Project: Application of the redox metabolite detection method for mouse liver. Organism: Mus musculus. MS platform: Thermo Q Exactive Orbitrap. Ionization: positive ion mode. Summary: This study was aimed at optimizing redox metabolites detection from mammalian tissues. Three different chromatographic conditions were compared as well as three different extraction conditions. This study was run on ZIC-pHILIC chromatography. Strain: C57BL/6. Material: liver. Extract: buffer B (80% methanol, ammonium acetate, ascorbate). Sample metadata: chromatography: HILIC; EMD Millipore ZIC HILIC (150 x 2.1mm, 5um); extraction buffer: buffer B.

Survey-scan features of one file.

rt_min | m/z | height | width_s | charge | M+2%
10.38 | 116.002 | 2.8e4 | 9 | - | -
10.38 | 233.067 | 2.6e4 | 11 | - | -
10.38 | 157.029 | 2.4e4 | 11 | - | -
10.38 | 197.008 | 2.4e4 | 9 | - | -
10.41 | 123.040 | 1.8e5 | 557 | - | -
10.41 | 162.929 | 6.3e4 | 22 | - | -
10.41 | 277.139 | 3.3e4 | 9 | - | -
10.45 | 408.992 | 3.1e4 | 9 | - | -
10.45 | 332.999 | 3.1e4 | 26 | - | -
10.45 | 165.113 | 3.0e4 | 18 | - | -
10.45 | 127.075 | 2.8e4 | 20 | - | -
10.45 | 122.006 | 2.7e4 | 13 | - | -
10.45 | 168.138 | 2.5e4 | 24 | - | -
10.45 | 236.897 | 2.1e4 | 13 | - | -
10.49 | 239.014 | 3.3e4 | 18 | - | -
10.49 | 758.220 | 2.8e4 | 20 | - | -
10.49 | 490.074 | 2.8e4 | 9 | - | -
10.49 | 369.428 | 2.7e4 | 39 | - | -
10.49 | 126.091 | 2.3e4 | 9 | - | -
10.52 | 262.151 | 8.3e4 | 11 | - | -
10.52 | 150.998 | 6.0e4 | 20 | - | -
10.52 | 222.982 | 4.7e4 | 13 | - | -
10.52 | 186.912 | 3.2e4 | 9 | - | -
10.52 | 167.154 | 3.0e4 | 9 | - | -
10.52 | 178.993 | 2.6e4 | 15 | - | -
10.52 | 122.060 | 2.3e4 | 11 | - | -
10.52 | 278.269 | 1.9e4 | 18 | - | -
10.56 | 164.008 | 1.6e5 | 15 | - | -
10.56 | 232.140 | 1.4e5 | 11 | - | -
10.56 | 185.990 | 1.1e5 | 13 | - | -
10.56 | 173.165 | 4.0e4 | 59 | - | -
10.56 | 145.170 | 3.9e4 | 35 | - | -
10.56 | 157.134 | 3.8e4 | 50 | - | -
10.56 | 149.060 | 3.8e4 | 53 | - | -
10.56 | 354.139 | 3.7e4 | 24 | - | -
10.56 | 120.966 | 3.3e4 | 15 | - | -
10.56 | 336.311 | 3.2e4 | 11 | - | -
10.56 | 275.171 | 3.0e4 | 15 | - | -
10.56 | 760.582 | 2.8e4 | 22 | - | -
10.56 | 180.159 | 2.7e4 | 22 | - | -
